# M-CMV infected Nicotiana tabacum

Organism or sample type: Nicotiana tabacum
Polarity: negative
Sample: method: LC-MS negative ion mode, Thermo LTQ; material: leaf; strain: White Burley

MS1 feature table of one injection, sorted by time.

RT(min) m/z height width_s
3.50 393.3 1.5e3 3
3.50 425.1 1.3e3 5
3.50 578.1 1.0e3 5
3.50 524.3 1.0e3 3
3.50 572.5 8.5e2 2
3.50 869.2 8.1e2 3
3.50 661.3 7.2e2 7
3.51 250.5 2.0e3 5
3.51 305.2 1.6e3 2
3.51 307.3 1.5e3 6
3.51 311.3 1.3e3 3
3.51 557.1 1.1e3 5
3.51 314.6 8.6e2 4
3.51 587.2 8.6e2 6
3.51 662.6 7.4e2 5
3.51 583.3 7.3e2 4
3.51 630.4 7.1e2 9
3.52 549.3 5.6e3 4
3.52 517.4 4.7e3 3
3.52 585.1 1.7e3 5
3.52 612.2 1.5e3 5
3.52 459.2 1.4e3 4
3.52 666.4 1.3e3 4
3.52 613.3 9.8e2 7
3.52 663.3 7.5e2 9
3.52 615.4 7.1e2 10
3.53 603.3 3.6e3 3
3.53 505.4 2.8e3 2
3.53 231.1 1.0e3 8
3.53 236.3 9.5e2 8
3.53 442.4 4.0e3 3
3.53 669.3 1.8e3 3
3.53 965.4 1.6e3 2
3.53 807.4 8.3e2 5
3.53 545.3 7.6e2 4
3.53 715.3 7.5e2 9
3.54 343.3 5.1e3 2
3.54 646.6 3.0e3 4
3.54 591.4 2.8e3 2
3.54 819.3 2.7e3 3
3.54 154.1 1.6e3 3
3.54 345.3 1.1e3 5
3.55 884.3 3.2e3 1
3.55 843.5 8.5e2 3
3.55 237.2 7.1e2 4
3.56 220.9 5.6e3 2
3.56 195.1 1.3e3 3
3.56 454.4 1.0e3 2
3.56 510.4 7.5e2 12
3.57 369.2 3.8e3 4
3.57 243.1 2.1e3 3
3.57 241.2 1.9e3 6
3.57 539.0 1.8e3 5
3.57 543.2 8.5e2 7
3.57 504.5 7.5e2 6
3.57 586.2 7.1e2 5
3.58 821.4 3.0e3 3
3.58 286.2 2.3e3 3
3.58 435.4 1.8e3 4
3.58 696.4 1.6e3 3
3.58 889.1 8.9e2 5
3.58 341.2 3.2e3 4
3.58 215.2 2.9e3 3
3.58 507.4 2.7e3 3
3.58 355.2 2.6e3 5
3.58 250.9 2.5e3 8
3.58 577.4 2.0e3 8
3.58 284.3 1.6e3 4
3.58 731.1 1.5e3 4
3.58 272.8 1.1e3 10
3.58 287.1 8.8e2 6
3.58 716.3 7.5e2 5
3.59 447.4 2.3e3 3
3.59 514.8 1.6e3 1
3.59 905.3 1.4e3 2
3.59 250.2 1.3e3 7
3.59 522.4 1.1e3 5
3.59 538.5 7.9e2 6
3.60 299.3 5.1e3 2
3.60 461.4 3.4e3 2
3.60 448.6 2.3e3 3
3.60 623.3 2.3e3 4
3.60 608.4 1.8e3 2
3.60 652.2 1.6e3 2
3.60 301.3 1.5e3 3
3.60 639.3 1.2e3 3
3.60 651.6 7.5e2 3
3.61 221.0 4.6e3 3
3.61 469.4 1.5e3 6
3.62 451.3 3.8e3 3
3.62 373.4 2.2e3 3
3.62 834.6 1.4e3 3
3.62 436.2 1.1e3 5
3.62 565.0 9.0e2 4
3.62 833.3 8.1e2 5
3.63 789.3 3.0e3 2
3.63 865.4 2.3e3 2
3.63 579.2 1.8e3 3
3.63 566.3 1.1e3 2
3.64 479.2 1.6e3 4
3.64 542.2 1.3e3 4
3.64 160.3 1.1e3 12
3.64 643.3 7.4e2 18
3.64 456.9 4.5e3 2
3.64 228.3 4.3e3 2
3.64 520.2 3.8e3 2
3.64 494.1 3.7e3 2
3.64 393.3 2.3e3 2
3.64 787.4 2.2e3 2
3.64 541.2 2.1e3 3
3.64 514.7 1.8e3 2
3.64 379.3 1.7e3 3
3.64 456.5 1.6e3 6
3.64 331.3 1.5e3 3
3.64 459.2 1.4e3 4
3.64 455.5 1.3e3 2
3.64 458.3 1.1e3 6
3.64 204.2 9.5e2 3
3.64 578.5 8.1e2 4
3.65 410.6 2.0e3 2
3.65 285.2 1.8e3 2
3.65 321.1 1.5e3 4
3.65 888.9 1.5e3 3
3.65 323.2 1.3e3 4
3.65 542.9 1.2e3 4
3.65 557.3 9.4e2 5
3.65 540.5 8.7e2 2
3.66 856.7 4.7e3 2
3.66 444.4 4.6e3 2
3.66 468.5 4.5e3 2
3.66 601.2 2.9e3 3
3.66 884.0 2.6e3 2
3.66 470.4 2.1e3 5
3.66 895.4 2.0e3 2
3.66 785.4 1.9e3 4
3.66 460.8 1.9e3 2
3.66 391.4 1.7e3 4
3.66 860.3 1.7e3 4
3.66 493.3 1.6e3 6
3.66 645.4 1.3e3 4
3.66 261.2 1.2e3 2
3.66 466.5 1.0e3 7
3.66 881.3 9.3e2 5
3.67 471.5 3.9e3 2
3.67 502.3 2.4e3 4
3.67 501.2 2.0e3 2
3.67 484.4 1.8e3 3
3.67 700.5 1.7e3 4
3.67 742.4 1.2e3 4
3.67 577.2 1.1e3 6
3.67 882.4 1.0e3 3
3.67 392.5 9.7e2 4
3.67 539.3 8.4e2 5
3.67 483.3 2.4e3 4
3.67 499.2 2.3e3 2
3.67 585.4 2.1e3 7
3.67 389.3 1.9e3 6
3.67 201.1 1.6e3 3
3.67 705.5 1.4e3 2
3.67 857.4 1.2e3 4
3.67 441.3 1.2e3 3
3.67 258.6 1.0e3 6
3.67 277.2 8.4e2 4
3.67 512.4 7.2e2 16
3.68 603.1 4.5e3 3
3.68 289.2 3.1e3 2
3.68 446.5 2.7e3 2
3.68 498.5 1.1e3 3
3.68 855.4 9.5e2 4
3.68 560.4 8.6e2 7
3.69 688.2 4.5e3 2
3.69 720.4 3.1e3 2
3.69 853.4 1.7e3 17
3.69 445.4 1.7e3 5
3.69 559.2 1.1e3 2
3.69 395.0 9.7e2 3
3.69 736.4 8.8e2 4
3.69 547.4 7.4e2 20
3.70 399.2 4.7e3 3
3.70 479.4 4.3e3 2
3.70 221.1 4.3e3 4
3.70 851.3 3.4e3 9
3.70 489.4 2.6e3 6
3.70 634.6 2.4e3 5
3.70 420.3 2.1e3 2
3.70 617.4 1.3e3 3
3.70 305.1 9.2e2 4
3.70 456.1 9.0e2 5
3.70 691.3 8.5e2 11
3.70 615.5 7.8e2 5
3.71 415.3 4.7e3 5
3.71 517.3 2.6e3 3
3.71 375.3 1.9e3 3
3.71 565.2 1.1e3 12
3.71 758.3 8.0e2 5
3.71 656.9 7.7e2 2
3.72 629.3 1.3e3 6
3.72 564.6 1.1e3 7
3.72 743.4 8.9e2 5
3.72 781.1 8.2e2 4
3.72 452.4 7.2e2 7
3.72 884.4 3.6e3 3
3.72 509.3 2.5e3 3
3.72 223.1 2.0e3 3
3.72 435.3 1.9e3 3
3.72 189.1 1.4e3 3
3.72 525.4 1.4e3 5
3.72 652.2 1.3e3 2
3.72 333.1 1.2e3 3
3.72 264.9 1.1e3 7
3.72 404.3 9.7e2 3
3.72 693.3 7.3e2 8
3.73 343.2 2.6e3 2
3.73 307.1 1.8e3 3
3.73 526.3 1.7e3 4
3.73 348.4 8.6e2 6
3.73 386.5 7.9e2 8
3.73 507.3 7.2e2 14
3.74 339.3 3.8e3 2
3.74 371.3 3.4e3 4
3.74 647.3 1.9e3 5
3.74 849.3 1.1e3 9
3.74 271.3 8.3e2 8
3.74 891.1 7.8e2 5
3.74 687.4 7.3e2 3
3.74 791.5 7.1e2 9
3.75 600.5 1.4e3 4
3.75 653.2 1.3e3 8
3.75 251.1 1.2e3 5
3.75 676.4 8.7e2 20
3.75 744.2 8.6e2 4
3.75 745.3 8.3e2 3
3.75 523.3 8.0e2 7
3.75 592.7 7.5e2 4
3.75 593.4 7.2e2 8
3.76 253.2 5.5e3 2
3.76 321.2 3.7e3 3
3.76 703.3 2.8e3 3
3.76 630.6 1.7e3 3
3.76 267.2 1.3e3 4
3.76 595.5 1.2e3 7
3.76 625.4 8.9e2 4
3.76 224.1 8.5e2 2
3.76 627.3 8.0e2 5
3.76 763.3 7.4e2 22
3.77 787.4 1.3e3 4
3.77 495.1 1.3e3 2
3.77 841.4 1.3e3 7
3.77 275.1 1.2e3 4
3.77 502.2 1.1e3 5
3.77 351.3 9.3e2 4
3.77 563.3 8.4e2 15
3.77 642.5 7.3e2 3
3.78 293.4 4.5e3 2
3.78 474.8 3.0e3 2
3.78 617.4 2.9e3 2
3.78 424.3 2.5e3 3
3.78 467.3 2.3e3 3
3.78 477.4 2.0e3 4
3.78 577.4 1.9e3 3
3.78 537.4 1.6e3 3
3.78 703.6 1.5e3 5
3.78 426.4 1.4e3 3
3.78 337.2 1.3e3 3
3.78 195.1 1.0e3 3
3.78 497.3 9.4e2 22
3.78 506.7 7.3e2 4
3.78 387.3 5.5e3 2
3.78 785.3 2.8e3 2
3.78 516.6 2.2e3 3
3.78 576.5 1.3e3 3
3.78 801.4 1.1e3 2
3.78 297.1 1.1e3 6
3.78 721.4 9.2e2 5
3.78 383.3 8.8e2 3
3.78 652.5 7.9e2 6
3.78 562.4 7.8e2 8
3.78 515.5 7.2e2 10
3.79 289.2 5.6e3 2
3.79 535.4 3.4e3 3
3.79 533.3 2.6e3 2
3.79 444.4 2.0e3 2
3.79 487.4 1.7e3 4
3.79 437.4 1.3e3 4
3.79 354.2 1.1e3 3
3.80 822.3 4.8e3 3
3.80 983.2 4.3e3 2
3.80 461.3 3.3e3 3
3.80 698.4 3.1e3 2
3.80 632.5 2.9e3 3
3.80 443.3 2.7e3 3
3.80 696.3 2.2e3 3
3.80 852.4 2.0e3 2
3.80 478.4 1.5e3 3
3.80 815.3 1.0e3 2
3.80 460.6 9.4e2 5
3.80 514.5 8.9e2 5
3.80 648.7 7.8e2 3
3.80 646.8 7.5e2 6
3.81 453.4 5.3e3 2
3.81 775.5 3.0e3 2
3.81 313.3 2.5e3 2
3.81 737.1 1.7e3 2
3.81 720.4 1.1e3 3
3.81 441.3 1.1e3 5
3.81 363.2 1.0e3 3
3.81 863.3 8.4e2 6
3.82 475.3 4.6e3 3
3.82 329.4 4.5e3 2
3.82 857.1 4.5e3 2
3.82 873.0 2.0e3 3
3.82 353.1 1.7e3 3
3.82 439.2 1.6e3 2
3.82 282.4 1.5e3 2
3.82 319.5 1.3e3 7
3.82 280.4 1.2e3 2
3.82 441.0 1.2e3 5
3.82 864.4 1.1e3 3
3.82 833.4 8.7e2 10
3.82 456.4 8.1e2 5
3.82 365.3 7.3e2 3
3.82 685.4 3.7e3 2
3.82 686.3 3.5e3 2
3.82 345.3 3.1e3 2
3.82 878.6 1.5e3 2
3.82 897.6 1.3e3 2
3.82 423.3 8.2e2 21
3.83 339.3 4.0e3 2
3.83 561.4 3.7e3 2
3.83 485.5 2.6e3 2
3.83 411.3 1.5e3 3
3.83 665.3 8.3e2 10
3.84 636.5 2.4e3 3
3.84 668.5 1.2e3 6
3.84 867.3 8.7e2 6
3.85 793.4 4.0e3 2
3.85 432.3 2.6e3 3
3.85 257.3 1.2e3 3
3.85 206.4 1.0e3 5
3.85 671.4 8.1e2 8
3.85 579.3 7.9e2 7
3.85 816.4 7.7e2 2
3.85 726.4 7.4e2 2
3.86 415.2 5.3e3 2
3.86 391.3 3.8e3 3
3.86 527.4 3.3e3 2
3.86 407.3 2.3e3 2
3.86 412.3 1.6e3 4
3.86 741.2 1.3e3 2
3.86 488.7 1.3e3 3
3.86 777.1 1.1e3 1
3.86 434.4 9.8e2 3
3.86 504.6 8.7e2 4
3.87 285.3 5.6e3 3
3.87 453.3 4.4e3 3
3.87 515.2 3.1e3 2
3.87 429.3 2.8e3 3
3.87 487.4 1.7e3 3
3.87 343.4 1.7e3 4
3.87 501.1 1.4e3 3
3.87 743.5 1.2e3 3
3.87 655.5 9.9e2 2
3.87 738.4 9.2e2 3
3.87 217.1 8.9e2 5
3.87 831.7 7.2e2 6
3.87 447.2 1.6e3 4
3.87 599.4 1.1e3 3
3.87 551.3 1.0e3 5
3.88 587.1 2.5e3 2
3.88 647.2 1.5e3 6
3.88 827.4 1.3e3 5
3.88 565.0 1.2e3 5
3.88 544.4 9.3e2 5
3.88 657.4 7.6e2 6
3.89 472.4 5.9e3 2
3.89 449.3 4.8e3 3
3.89 537.5 1.8e3 3
3.89 468.4 1.7e3 6
3.89 483.3 1.2e3 8
3.89 543.2 1.1e3 4
3.90 315.3 4.5e3 2
3.90 312.2 2.9e3 2
3.90 251.0 1.6e3 5
3.90 619.2 9.2e2 3
3.90 291.3 8.5e2 3
3.90 649.3 7.7e2 3
3.90 178.3 7.6e2 3
3.91 146.0 4.1e3 29
3.91 705.0 3.0e3 3
3.91 860.3 1.8e3 3
3.91 437.3 1.2e3 3
3.91 784.6 1.0e3 2
3.91 272.8 8.3e2 16
3.91 404.3 8.2e2 9
3.91 907.2 7.1e2 5
3.92 733.2 2.5e3 3
3.92 377.2 2.3e3 6
3.92 222.3 1.2e3 3
3.92 381.2 9.8e2 4
3.92 851.3 7.6e2 7
